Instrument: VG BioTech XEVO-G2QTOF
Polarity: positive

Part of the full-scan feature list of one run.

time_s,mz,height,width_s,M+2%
47,504.776,3.0e2,1,-
47,504.760,3.3e2,1,-
47,658.719,3.1e2,2,-
48,374.820,4.6e2,1,-
48,572.751,3.8e2,1,-
48,630.818,3.1e2,2,-
48,588.733,3.0e2,1,-
48,292.973,4.1e2,2,-
48,878.564,3.5e2,1,-
48,544.850,2.7e2,1,-
48,656.716,6.1e2,1,-
48,490.789,5.3e2,1,-
48,740.682,3.3e2,2,-
48,213.075,3.1e2,1,-
48,1063.509,2.8e2,1,-
48,964.545,5.3e2,1,-
48,378.932,3.0e2,1,-
48,824.636,2.6e2,1,-
48,223.022,5.3e2,0,-
48,628.814,4.6e2,1,-
48,376.805,3.9e2,1,-
48,922.570,3.1e2,1,-
48,210.887,2.6e2,1,-
48,1174.462,2.6e2,1,-
49,1130.468,6.3e2,1,-
49,966.541,4.9e2,2,-
49,796.598,2.9e2,1,-
49,1216.433,5.1e2,2,-
49,526.762,4.0e2,2,-
49,1049.489,3.3e2,1,-
49,922.558,4.3e2,1,-
49,212.845,3.8e2,0,-
49,1384.376,2.7e2,1,-
49,462.768,6.4e2,3,-
49,963.540,6.3e2,1,-
49,376.809,5.3e2,2,-
49,1005.525,5.2e2,1,-
49,1089.480,4.5e2,1,75
49,1298.377,3.0e2,1,-
49,461.768,2.9e2,1,-
49,630.805,2.8e2,2,-
49,1004.516,2.6e2,1,-
49,1131.463,4.7e2,1,-
49,210.883,4.3e2,1,-
49,274.873,3.5e2,1,-
49,670.853,3.2e2,0,-
49,545.731,3.2e2,2,-
49,132.135,3.2e2,1,-
49,315.954,2.8e2,1,-
49,920.561,2.7e2,1,-
49,714.654,2.7e2,2,-
49,320.866,5.4e2,1,-
49,1049.501,3.5e2,2,-
49,1384.342,3.1e2,1,-
49,1300.383,4.8e2,2,-
49,1006.525,3.9e2,2,-
49,1133.460,3.8e2,1,-
49,964.566,3.6e2,1,-
49,882.572,3.5e2,1,-
49,1090.477,3.2e2,2,-
49,231.991,5.9e2,2,-
49,879.579,2.9e2,1,-
49,796.599,3.2e2,1,-
49,798.609,3.2e2,1,-
49,628.811,2.8e2,1,-
49,800.579,2.6e2,2,-
50,632.664,4.1e2,2,-
50,526.757,4.1e2,1,-
50,293.850,2.8e2,1,-
50,672.836,6.0e2,1,-
50,634.664,4.0e2,2,-
50,504.912,3.2e2,1,-
50,382.767,2.6e2,1,-
50,632.653,6.2e2,1,-
50,716.621,5.7e2,1,-
50,718.617,3.7e2,1,-
50,296.812,6.2e2,1,-
50,464.733,4.3e2,1,-
50,209.013,5.1e2,1,-
50,532.700,3.9e2,1,-
50,380.783,3.8e2,1,-
50,710.670,3.5e2,1,-
50,712.637,2.6e2,1,-
50,336.991,5.3e2,2,-
50,534.703,4.3e2,1,-
50,464.740,4.1e2,1,-
50,231.988,3.9e2,2,-
50,460.858,3.7e2,1,-
50,351.881,3.4e2,1,-
50,550.700,2.6e2,1,-
50,601.769,5.5e2,1,-
50,215.071,3.7e2,0,-
50,547.061,3.3e2,1,-
50,548.697,4.8e2,2,-
50,418.736,3.8e2,1,-
50,642.803,3.5e2,1,-
51,282.818,4.6e2,1,-
51,421.039,3.9e2,1,-
51,558.839,3.2e2,1,-
51,448.750,3.2e2,1,-
